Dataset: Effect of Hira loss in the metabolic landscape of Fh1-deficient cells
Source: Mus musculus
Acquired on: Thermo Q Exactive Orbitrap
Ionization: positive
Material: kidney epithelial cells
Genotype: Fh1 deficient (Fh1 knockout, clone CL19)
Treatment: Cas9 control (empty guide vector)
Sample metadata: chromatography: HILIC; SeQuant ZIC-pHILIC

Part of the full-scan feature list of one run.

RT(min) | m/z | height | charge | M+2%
1.43 | 397.258 | 6.6e6 | 1 | -
1.43 | 341.195 | 6.3e6 | 1 | -
1.43 | 701.557 | 4.7e6 | - | -
1.43 | 391.341 | 3.1e6 | 1 | -
1.43 | 442.316 | 3.0e6 | 1 | -
1.43 | 319.284 | 3.0e6 | 1 | -
1.43 | 275.258 | 2.7e6 | 1 | -
1.47 | 183.078 | 1.0e7 | 1 | -
1.47 | 522.355 | 5.5e6 | 1 | -
1.47 | 288.253 | 3.7e6 | 1 | -
1.49 | 207.159 | 3.8e6 | - | -
1.51 | 496.339 | 9.2e6 | 1 | 5
1.51 | 524.371 | 4.6e6 | 1 | -
1.51 | 494.324 | 2.5e6 | 1 | -
1.53 | 371.326 | 5.4e6 | 1 | -
1.53 | 432.280 | 2.5e6 | - | -
1.55 | 343.295 | 2.2e7 | 1 | -
1.55 | 318.300 | 1.1e7 | - | -
1.55 | 344.227 | 6.4e6 | - | -
1.55 | 272.258 | 4.9e6 | 1 | -
1.55 | 388.254 | 4.3e6 | - | -
1.55 | 362.326 | 3.6e6 | 1 | -
1.55 | 230.248 | 2.9e6 | - | -
1.57 | 300.201 | 9.2e6 | - | -
1.57 | 348.310 | 5.8e6 | 1 | -
1.57 | 190.089 | 5.4e6 | - | -
1.57 | 193.143 | 4.1e6 | - | -
1.57 | 239.139 | 2.9e6 | - | -
1.57 | 231.170 | 2.7e6 | - | -
1.57 | 315.264 | 2.7e6 | - | -
1.59 | 162.058 | 2.1e7 | 1 | -
1.59 | 112.087 | 5.6e6 | - | -
1.59 | 247.166 | 4.2e6 | - | -
1.59 | 189.113 | 4.0e6 | - | -
1.59 | 195.122 | 3.3e6 | - | -
1.61 | 185.097 | 3.1e7 | 1 | -
1.61 | 110.065 | 1.3e7 | 1 | -
1.61 | 123.096 | 4.1e6 | - | -
1.63 | 171.113 | 3.7e7 | 1 | -
1.63 | 104.070 | 1.1e7 | 1 | -
1.63 | 125.071 | 2.7e6 | - | -
1.63 | 190.107 | 2.4e6 | - | -
1.65 | 186.123 | 5.3e6 | - | -
1.69 | 220.118 | 5.4e7 | 1 | 1
1.69 | 214.098 | 3.3e6 | - | -
1.70 | 232.154 | 1.1e7 | 1 | -
1.70 | 369.351 | 8.5e6 | 1 | -
1.72 | 198.087 | 3.8e6 | 1 | -
1.72 | 212.086 | 2.7e6 | - | -
1.74 | 101.071 | 1.7e7 | 1 | -
1.74 | 274.273 | 1.0e7 | 1 | 1
1.74 | 114.091 | 3.5e6 | 1 | -
1.76 | 212.095 | 4.7e8 | 1 | 4
1.76 | 194.084 | 1.0e7 | - | -
1.76 | 246.242 | 3.2e6 | - | -
1.80 | 104.070 | 1.0e7 | - | -
1.80 | 234.077 | 8.9e6 | 1 | 5
1.80 | 112.087 | 8.2e6 | 1 | -
1.80 | 212.105 | 3.0e6 | - | -
1.82 | 423.182 | 4.9e6 | 1 | 10
1.82 | 95.060 | 4.6e6 | 1 | -
1.88 | 445.164 | 2.9e6 | 1 | -
1.92 | 112.087 | 6.1e6 | - | -
1.96 | 326.377 | 4.0e6 | 1 | -
2.03 | 185.128 | 3.8e6 | - | -
2.19 | 123.055 | 1.3e7 | 1 | -
2.30 | 170.081 | 8.1e6 | - | -
2.46 | 428.275 | 2.5e6 | 1 | -
2.48 | 166.097 | 1.2e7 | - | -
2.48 | 143.082 | 9.4e6 | - | -
2.48 | 257.149 | 2.5e6 | - | -
2.54 | 189.113 | 7.4e6 | 1 | -
2.54 | 703.574 | 5.1e6 | 1 | 11
2.54 | 400.244 | 4.1e6 | - | -
2.58 | 225.134 | 4.5e6 | - | -
2.58 | 302.305 | 3.2e6 | 1 | -
2.58 | 522.355 | 2.6e6 | - | -
2.58 | 524.371 | 2.6e6 | 1 | -
2.60 | 101.071 | 7.0e7 | 1 | -
2.60 | 124.087 | 4.7e7 | 1 | 1
2.60 | 247.166 | 2.2e7 | 1 | -
2.60 | 118.086 | 2.1e7 | 1 | -
2.60 | 125.071 | 1.2e7 | - | -
2.60 | 239.139 | 9.1e6 | 1 | -
2.60 | 228.123 | 7.5e6 | - | -
2.60 | 343.295 | 7.3e6 | 1 | -
2.60 | 229.155 | 7.2e6 | - | -
2.60 | 187.108 | 6.2e6 | - | -
2.60 | 262.143 | 5.8e6 | - | -
2.60 | 496.339 | 5.2e6 | 1 | -
2.60 | 165.113 | 3.3e6 | - | -
2.60 | 202.180 | 3.0e6 | - | -
2.62 | 123.055 | 6.4e7 | 1 | -
2.62 | 326.378 | 5.9e7 | - | -
2.62 | 332.331 | 2.1e7 | 1 | 3
2.62 | 274.274 | 4.1e6 | - | -
2.63 | 112.087 | 6.6e6 | - | -
2.63 | 104.071 | 6.2e6 | - | -
2.63 | 95.060 | 4.7e6 | - | -
2.63 | 428.373 | 2.8e6 | 1 | -
2.65 | 150.112 | 5.0e6 | 1 | -
2.65 | 168.066 | 3.2e6 | - | -
2.65 | 134.060 | 3.0e6 | - | -
2.65 | 271.074 | 2.8e6 | - | -
2.67 | 170.081 | 3.3e8 | 1 | -
2.67 | 304.299 | 2.6e7 | 1 | 2
2.67 | 152.071 | 2.3e7 | 1 | -
2.67 | 402.357 | 4.4e6 | 1 | -
2.67 | 118.123 | 4.3e6 | 1 | -
2.67 | 90.091 | 2.7e6 | - | -
2.75 | 232.154 | 2.8e7 | 1 | 1
2.75 | 112.087 | 1.2e7 | 1 | -
2.75 | 83.060 | 8.7e6 | - | -
2.75 | 95.060 | 6.7e6 | - | -
2.75 | 90.091 | 3.2e6 | 1 | -
2.89 | 220.118 | 1.1e8 | 1 | 1
2.89 | 242.100 | 7.5e6 | 1 | -
2.89 | 150.112 | 3.5e6 | 1 | -
3.08 | 198.087 | 1.2e7 | 1 | 1
3.14 | 120.081 | 3.8e6 | - | -
3.18 | 210.134 | 2.4e7 | 1 | 1
3.20 | 218.138 | 3.3e6 | 1 | -
3.22 | 104.071 | 7.0e6 | - | -
3.22 | 124.087 | 6.5e6 | - | -
3.22 | 130.050 | 3.1e6 | - | -
3.28 | 325.153 | 1.4e7 | 1 | 4
3.28 | 227.125 | 1.2e7 | 1 | -
3.30 | 114.066 | 2.2e8 | 1 | -
3.30 | 115.069 | 1.2e7 | 1 | -
3.30 | 112.087 | 7.0e6 | - | -
3.30 | 95.060 | 4.1e6 | - | -
3.30 | 115.063 | 3.2e6 | - | -
3.30 | 79.021 | 2.7e6 | - | -
3.37 | 141.066 | 2.7e6 | 1 | -
3.41 | 118.065 | 2.5e6 | - | -
3.43 | 132.102 | 7.1e6 | - | -
3.43 | 166.079 | 3.4e6 | - | -
3.45 | 112.087 | 4.5e6 | - | -
3.45 | 377.173 | 3.9e6 | 1 | -
3.45 | 118.086 | 3.7e6 | - | -
3.47 | 166.086 | 5.4e8 | 1 | -
3.47 | 120.081 | 1.8e8 | 1 | -
3.47 | 121.084 | 1.6e7 | 1 | -
3.47 | 207.113 | 6.6e6 | 1 | -
3.47 | 103.054 | 4.0e6 | 1 | -
3.47 | 190.086 | 3.4e6 | 1 | -
3.47 | 548.296 | 3.2e6 | 1 | 9
3.47 | 149.060 | 2.7e6 | 1 | -
3.55 | 445.164 | 2.6e6 | - | -
3.62 | 104.071 | 7.1e6 | - | -
3.62 | 112.087 | 6.4e6 | - | -
3.62 | 124.087 | 5.5e6 | - | -
3.74 | 137.046 | 2.8e6 | 1 | -
3.80 | 86.096 | 1.3e7 | - | -
3.82 | 104.071 | 6.1e6 | - | -
3.82 | 112.087 | 6.0e6 | - | -
3.89 | 130.050 | 1.2e7 | - | -
3.89 | 104.071 | 6.0e6 | - | -
3.91 | 86.096 | 5.8e7 | - | -
3.95 | 132.102 | 4.1e8 | 1 | -
3.97 | 173.128 | 6.8e6 | 1 | -
3.99 | 86.096 | 6.4e7 | 1 | -
3.99 | 132.107 | 3.4e6 | - | -
3.99 | 241.079 | 3.1e6 | 1 | -
3.99 | 132.098 | 2.7e6 | - | -
4.01 | 219.097 | 1.3e7 | 1 | 2
4.01 | 83.060 | 7.4e6 | - | -
4.01 | 124.087 | 4.4e6 | - | -
4.05 | 204.123 | 7.7e7 | 1 | 1
4.07 | 130.050 | 1.5e7 | 1 | -
4.11 | 79.021 | 3.7e6 | - | -
4.13 | 83.060 | 1.0e7 | 1 | -
4.13 | 104.071 | 1.0e7 | 1 | -
4.13 | 112.087 | 9.4e6 | - | -
4.13 | 95.060 | 5.5e6 | - | -
4.13 | 162.076 | 2.5e6 | - | -
4.16 | 119.090 | 1.3e7 | - | -
4.18 | 86.096 | 2.3e7 | - | -
4.24 | 118.086 | 5.0e8 | 1 | -
4.24 | 119.089 | 2.8e7 | 1 | -
4.24 | 514.312 | 4.2e6 | - | -
4.28 | 118.083 | 2.6e6 | - | -
4.30 | 189.087 | 3.9e6 | 1 | -
4.32 | 132.102 | 3.6e8 | 1 | -
4.32 | 86.096 | 6.0e7 | 1 | -
4.32 | 133.105 | 2.4e7 | 1 | -
4.32 | 173.128 | 4.5e6 | 1 | -
4.32 | 343.189 | 3.2e6 | 1 | -
4.32 | 118.090 | 3.2e6 | - | -
4.34 | 83.060 | 8.3e6 | - | -
4.36 | 119.090 | 2.1e7 | - | -
4.38 | 133.032 | 4.7e6 | - | -
4.49 | 86.096 | 1.1e7 | - | -
4.49 | 83.060 | 7.9e6 | - | -
4.51 | 95.060 | 4.0e6 | - | -
4.57 | 104.071 | 5.6e6 | - | -
4.59 | 150.058 | 2.8e8 | 1 | 5
4.59 | 133.032 | 4.9e7 | 1 | 4
4.59 | 151.062 | 1.5e7 | 1 | 4
4.59 | 104.053 | 1.0e7 | 1 | 6
